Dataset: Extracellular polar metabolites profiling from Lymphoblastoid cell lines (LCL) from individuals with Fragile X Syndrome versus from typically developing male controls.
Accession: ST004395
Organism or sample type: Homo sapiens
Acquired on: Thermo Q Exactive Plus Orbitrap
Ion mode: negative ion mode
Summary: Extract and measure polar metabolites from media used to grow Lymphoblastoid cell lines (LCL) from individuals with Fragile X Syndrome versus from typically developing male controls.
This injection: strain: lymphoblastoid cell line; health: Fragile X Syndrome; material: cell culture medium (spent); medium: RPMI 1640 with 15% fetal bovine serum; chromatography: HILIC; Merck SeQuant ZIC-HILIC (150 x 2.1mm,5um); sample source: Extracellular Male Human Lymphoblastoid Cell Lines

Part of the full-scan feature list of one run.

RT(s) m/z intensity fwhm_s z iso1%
359 231.023 5.0e4 7 - -
359 197.045 4.3e4 9 - -
361 99.007 1.2e5 20 - -
361 209.968 9.4e4 10 - -
361 174.016 9.4e4 16 - -
361 156.894 5.8e4 20 - -
362 119.034 2.3e5 16 - -
362 136.014 6.1e4 9 - -
362 149.082 5.9e4 11 - -
362 123.044 5.2e4 13 - -
364 110.035 4.1e5 53 - -
364 173.082 3.3e5 69 - -
364 288.966 3.1e5 13 - -
364 89.020 2.2e5 4 - -
364 129.018 2.1e5 16 - -
364 134.071 2.0e5 43 - -
364 117.020 1.8e5 10 - -
364 203.093 1.6e5 69 - -
364 164.082 1.4e5 40 - -
364 158.071 1.4e5 50 - -
364 104.024 9.7e4 13 - -
364 108.044 7.9e4 49 - -
364 113.023 7.0e4 17 - -
364 246.972 6.6e4 12 - -
364 97.003 6.5e4 9 - -
364 94.037 5.9e4 30 - -
364 149.071 5.5e4 6 - -
364 219.175 5.4e4 13 - -
364 218.981 5.1e4 12 - -
364 72.008 5.0e4 26 - -
364 217.084 4.7e4 10 - -
364 153.066 4.5e4 30 - -
364 164.057 4.4e4 13 - -
365 102.055 3.8e5 17 - -
365 191.057 1.6e5 78 - -
365 145.061 8.6e4 13 - -
365 221.975 8.4e4 12 - -
365 154.061 7.6e4 39 - -
365 187.073 7.5e4 40 - -
365 244.987 7.4e4 12 - -
365 84.019 6.1e4 20 - -
365 74.991 5.3e4 7 - -
365 203.972 5.2e4 12 - -
365 316.890 5.0e4 62 - -
365 115.002 5.0e4 20 - -
365 84.027 4.8e4 13 - -
366 184.954 1.4e5 13 - -
366 161.913 1.2e5 62 - -
366 190.061 6.7e4 9 - -
366 134.912 6.2e4 63 - -
366 159.893 5.8e4 42 - -
366 231.006 5.2e4 21 - -
366 178.050 4.5e4 17 - -
366 84.044 4.3e4 9 - -
368 71.012 2.1e5 22 - -
368 226.083 1.5e5 17 1 7
368 256.094 1.2e5 14 - -
368 115.943 5.7e4 10 - -
368 225.024 4.6e4 13 - -
369 154.946 8.5e4 23 - -
369 78.965 5.3e4 21 - -
369 146.024 4.3e4 17 - -
370 283.078 9.5e4 16 - -
371 170.996 1.4e5 22 - -
371 90.922 1.2e5 85 - -
372 90.932 2.8e5 92 - -
372 117.019 1.7e5 6 - -
372 191.093 1.6e5 53 - -
372 141.066 1.1e5 27 - -
372 176.046 1.1e5 40 - -
372 126.030 7.9e4 42 - -
372 227.067 7.9e4 13 - -
372 95.060 7.2e4 65 - -
372 242.078 5.9e4 15 - -
372 134.054 5.8e4 9 - -
372 158.126 5.4e4 30 - -
372 141.019 4.6e4 9 - -
372 192.077 4.4e4 6 - -
374 118.926 1.9e5 76 - -
374 155.045 6.6e4 7 - -
374 160.070 5.7e4 12 - -
374 117.054 5.3e4 53 - -
374 222.098 4.6e4 12 - -
375 265.044 6.1e4 15 - -
377 93.008 3.8e5 20 - -
377 180.033 3.6e5 14 - -
377 190.073 2.7e5 62 - -
377 164.045 2.2e5 25 - -
377 123.019 1.9e5 78 - -
377 108.055 1.9e5 53 - -
377 135.030 1.8e5 53 - -
377 117.019 1.7e5 6 - -
377 162.077 1.6e5 53 - -
377 94.028 1.3e5 96 - -
377 132.019 1.3e5 36 - -
377 98.035 1.0e5 27 - -
377 104.024 9.9e4 7 - -
377 117.045 8.8e4 42 - -
377 119.035 7.8e4 6 - -
377 219.088 7.3e4 10 - -
377 108.032 7.3e4 78 - -
377 124.014 5.8e4 9 - -
377 124.039 5.5e4 26 - -
377 137.071 5.3e4 19 - -
377 182.056 5.3e4 7 - -
377 135.038 5.1e4 26 - -
377 189.089 5.1e4 9 - -
377 221.067 4.3e4 4 - -
377 259.130 7.9e4 22 - -
378 153.029 2.0e5 20 - -
378 133.059 1.9e5 53 - -
378 89.020 1.4e5 9 - -
378 215.067 9.4e4 27 - -
378 171.040 6.9e4 16 - -
378 91.930 4.8e4 7 - -
382 173.046 3.9e5 53 - -
382 213.089 3.9e5 26 - -
382 160.051 3.8e5 86 - -
382 202.073 3.7e5 26 - -
382 210.078 3.5e5 85 - -
382 146.035 3.2e5 37 - -
382 184.062 3.2e5 26 - -
382 133.040 3.0e5 78 - -
382 214.073 3.0e5 26 - -
382 196.062 2.8e5 25 - -
382 183.067 2.7e5 53 - -
382 200.093 2.7e5 36 - -
382 185.082 2.7e5 62 - -
382 119.060 2.5e5 36 - -
382 212.093 2.4e5 60 - -
382 117.020 2.3e5 9 - -
382 156.056 2.2e5 36 - -
382 146.081 2.2e5 17 - -
382 174.066 2.1e5 63 - -
382 188.057 2.0e5 26 - -
382 174.077 2.0e5 43 - -
382 161.082 2.0e5 29 - -
382 135.066 1.8e5 40 - -
382 200.057 1.8e5 37 - -
382 166.061 1.7e5 40 - -
382 178.061 1.5e5 60 - -
382 213.078 1.5e5 56 - -
382 199.062 1.5e5 26 - -
382 187.097 1.2e5 79 - -
382 229.084 1.2e5 22 - -
382 110.043 1.2e5 85 - -
382 240.089 1.2e5 3 - -
382 185.046 1.2e5 27 - -
382 172.051 1.2e5 33 - -
382 162.030 1.1e5 42 - -
382 218.068 9.1e4 40 - -
382 170.071 8.3e4 12 - -
382 92.032 7.6e4 46 - -
382 207.088 7.3e4 26 - -
382 122.071 7.3e4 45 - -
382 119.035 7.3e4 13 - -
382 238.084 7.0e4 13 - -
382 226.109 6.8e4 10 - -
382 192.077 6.4e4 14 - -
382 137.054 6.0e4 17 - -
382 234.099 5.9e4 4 - -
382 239.068 5.9e4 15 - -
382 149.082 5.1e4 25 - -
382 138.018 4.9e4 22 - -
384 114.933 3.1e5 79 - -
384 173.007 2.2e5 14 - -
384 150.030 1.9e5 53 - -
384 160.062 1.9e5 26 - -
384 120.019 1.8e5 50 - -
384 138.030 1.7e5 26 - -
384 199.073 1.4e5 26 - -
384 204.088 1.3e5 27 - -
384 135.019 1.2e5 26 - -
384 202.119 9.8e4 17 - -
384 248.957 6.0e4 13 - -
384 113.023 5.9e4 33 - -
384 123.066 4.8e4 10 - -
384 112.998 4.7e4 33 - -
384 325.042 1.1e5 10 1 10
385 85.998 2.0e5 37 - -
385 76.003 1.3e5 14 - -
385 139.014 1.2e5 42 - -
385 214.021 1.2e5 19 - -
385 115.050 8.3e4 68 - -
385 79.029 7.9e4 42 - -
385 213.000 7.7e4 19 - -
385 136.998 7.5e4 60 - -
385 178.073 6.4e4 16 - -
385 164.065 6.3e4 16 - -
385 176.065 4.6e4 12 - -
385 137.071 4.6e4 9 - -
385 112.014 4.5e4 9 - -
387 158.046 2.5e5 26 - -
387 125.034 2.4e5 42 - -
387 94.003 1.8e5 14 - -
387 147.030 1.7e5 26 - -
387 236.003 1.6e5 16 - -
387 155.035 1.4e5 26 - -
387 158.035 1.4e5 26 - -
387 107.037 1.3e5 9 - -
387 132.038 1.2e5 37 - -
387 100.984 9.8e4 88 - -
387 251.951 8.0e4 16 - -
387 151.031 5.9e4 7 - -
387 197.057 5.4e4 13 - -
387 109.003 5.2e4 9 - -
387 201.041 4.4e4 12 - -
388 119.024 3.0e5 42 - -
388 182.046 1.1e5 29 - -
388 228.931 9.2e4 32 - -
388 144.019 8.3e4 36 - -
388 94.040 7.7e4 65 - -
388 181.051 7.7e4 19 - -
388 218.104 7.4e4 25 - -
388 220.083 7.2e4 6 - -
388 141.029 7.0e4 14 - -
388 296.073 6.3e4 13 - -
388 74.992 6.1e4 30 - -
388 206.068 5.1e4 10 - -
388 175.025 4.6e4 6 - -
390 167.057 7.4e4 78 - -
390 152.995 5.5e4 9 - -
390 106.048 5.0e4 6 - -
390 143.045 4.8e4 12 - -
390 146.024 4.6e4 16 - -
391 178.902 3.0e5 85 - -
391 156.894 5.1e4 42 - -
391 108.933 4.9e4 16 - -
391 126.055 4.9e4 30 - -
392 240.870 2.3e5 64 - -
392 117.020 1.7e5 7 - -
392 139.050 1.6e5 89 - -
392 148.062 1.4e5 26 - -
392 162.959 1.3e5 43 - -
392 215.996 6.3e4 10 - -
392 196.010 6.1e4 22 - -
392 158.126 5.6e4 46 - -
392 140.071 5.4e4 14 - -
392 72.992 4.6e4 12 - -
394 213.185 7.7e4 49 - -
394 201.048 7.0e4 12 - -
394 273.883 6.1e4 49 - -
394 255.132 6.8e4 9 1 8
395 196.902 1.1e5 66 - -
395 235.953 5.3e4 12 - -
397 272.883 2.4e5 58 - -
397 192.911 1.8e5 68 - -
397 237.871 1.2e5 66 - -
397 122.966 6.9e4 36 - -
397 190.001 6.1e4 12 - -
398 91.021 1.8e5 123 - -
398 234.872 1.2e5 67 - -
398 117.019 1.1e5 4 - -
398 89.027 8.8e4 12 - -
398 122.023 7.0e4 81 - -
400 238.870 1.4e5 66 - -
400 236.870 9.4e4 33 - -
400 118.931 6.2e4 49 - -
400 151.069 4.3e4 10 - -
401 89.020 1.5e5 12 - -
401 239.871 8.9e4 56 - -
401 106.917 4.5e4 9 - -
403 115.058 3.5e5 6 - -
403 216.088 2.7e5 36 - -
403 201.077 2.6e5 37 - -
403 169.051 1.6e5 37 - -
403 89.013 1.4e5 30 - -
403 205.072 1.2e5 26 - -
403 573.116 9.3e4 16 - -
403 149.035 7.8e4 39 - -
403 251.101 5.2e4 7 - -
403 124.039 4.6e4 23 - -
404 116.024 3.2e5 62 - -
404 117.019 2.3e5 6 - -
404 211.073 2.2e5 9 - -
404 176.082 1.5e5 13 - -
404 127.050 1.3e5 37 - -
404 201.089 1.0e5 11 - -
404 187.073 1.0e5 13 - -
404 149.054 1.0e5 7 - -
404 79.029 9.4e4 6 - -
404 97.003 9.3e4 6 - -
404 180.077 9.1e4 40 - -
404 109.076 6.2e4 59 - -
404 186.041 6.2e4 9 - -
404 84.019 6.0e4 7 - -
404 199.033 6.0e4 11 - -
404 96.044 4.5e4 14 - -
404 84.027 4.4e4 11 - -
405 143.914 1.3e5 43 - -
405 143.070 1.1e5 101 - -
405 242.873 9.5e4 36 - -
405 154.946 9.4e4 30 - -
405 283.078 9.0e4 37 - -
405 159.893 6.8e4 24 - -
405 165.018 5.7e4 33 - -
407 132.922 7.5e4 19 - -
407 103.998 5.2e4 72 - -
407 217.108 4.5e4 10 - -
408 172.957 2.3e5 33 - -
408 117.019 1.5e5 6 - -
408 197.082 1.0e5 23 - -
408 217.072 9.3e4 27 - -
408 246.099 7.8e4 4 - -
408 155.045 6.5e4 34 - -
408 285.039 5.5e4 13 - -
408 101.932 5.0e4 11 - -
408 257.079 5.0e4 4 - -
408 319.984 5.0e4 17 - -
408 138.018 4.9e4 34 - -
408 192.077 4.7e4 6 - -
408 89.050 4.6e4 10 - -
410 115.919 3.5e5 26 - -
410 173.056 7.7e4 13 - -
410 78.965 6.7e4 60 - -
410 351.050 6.0e4 14 - -
410 317.112 4.5e4 13 - -
411 88.039 4.0e5 11 - -
411 217.991 2.0e5 13 - -
411 249.981 1.1e5 10 - -
411 169.097 8.9e4 30 - -
411 391.155 6.1e4 14 - -
411 118.932 5.3e4 20 - -
411 140.071 4.9e4 26 - -
411 190.061 4.9e4 6 - -
411 214.965 4.7e4 11 - -
411 275.986 4.6e4 10 - -
411 334.102 4.4e4 11 - -
411 405.104 1.1e5 12 - -
413 168.077 3.7e5 17 - -
413 236.002 2.2e5 10 - -
413 311.116 2.1e5 9 1 17
413 230.971 2.1e5 13 1 14
413 276.983 1.6e5 10 1 8
413 265.074 1.1e5 11 - -
413 131.045 1.1e5 10 - -
413 137.046 9.7e4 23 - -
413 255.035 9.0e4 11 - -
413 333.012 9.0e4 9 1 10
413 279.992 8.2e4 6 - -
413 310.119 7.4e4 9 - -
413 142.050 5.3e4 27 - -
413 332.135 5.1e4 10 - -
413 150.055 5.0e4 16 - -
413 309.100 4.7e4 10 - -
414 300.039 1.8e5 23 - -
414 170.996 1.3e5 14 - -
414 105.988 1.2e5 90 - -
414 89.020 1.1e5 6 - -
414 187.108 8.1e4 11 - -
414 354.032 6.7e4 10 - -
414 233.983 5.6e4 10 - -
414 231.006 5.4e4 5 - -
414 119.049 4.5e4 6 - -
414 427.086 4.4e4 16 1 15
414 265.044 2.3e5 13 1 8
415 148.062 1.0e5 23 - -
415 215.093 9.1e4 60 - -
415 163.039 9.0e4 16 - -
415 283.068 8.9e4 13 1 7
415 154.061 7.8e4 20 - -
415 156.077 7.7e4 7 - -
415 158.054 7.0e4 20 - -
415 134.060 6.6e4 11 - -
415 186.066 4.9e4 7 - -
416 308.013 4.9e4 21 - -
417 96.055 1.7e5 29 - -
417 114.018 1.6e5 43 - -
417 117.020 1.6e5 16 - -
417 242.041 1.3e5 19 1 6
417 107.036 1.2e5 9 - -
417 177.041 1.2e5 76 - -
417 142.040 1.1e5 32 - -
417 170.046 9.7e4 13 - -
417 140.045 9.3e4 32 - -
417 185.046 8.9e4 7 - -
417 172.070 7.5e4 14 - -
417 201.089 6.8e4 6 - -
417 84.019 6.6e4 7 - -
417 180.077 6.5e4 10 - -
417 97.003 6.2e4 6 - -
417 96.044 5.6e4 14 - -
417 220.083 5.6e4 7 - -
417 253.997 5.5e4 16 - -
417 141.029 5.4e4 9 - -
417 119.035 5.4e4 16 - -
417 147.055 5.4e4 32 - -
417 219.088 5.3e4 7 - -
417 123.030 5.1e4 17 - -
417 84.027 5.0e4 7 - -
417 215.068 5.0e4 6 - -
417 123.066 4.9e4 6 - -
417 121.059 4.9e4 6 - -
417 137.054 4.7e4 6 - -
417 144.019 4.3e4 10 - -
417 294.088 5.3e4 10 - -
418 220.007 3.0e5 9 - -
418 295.084 2.2e5 9 1 8
419 339.110 2.2e5 9 1 17
419 338.114 5.4e4 9 - -
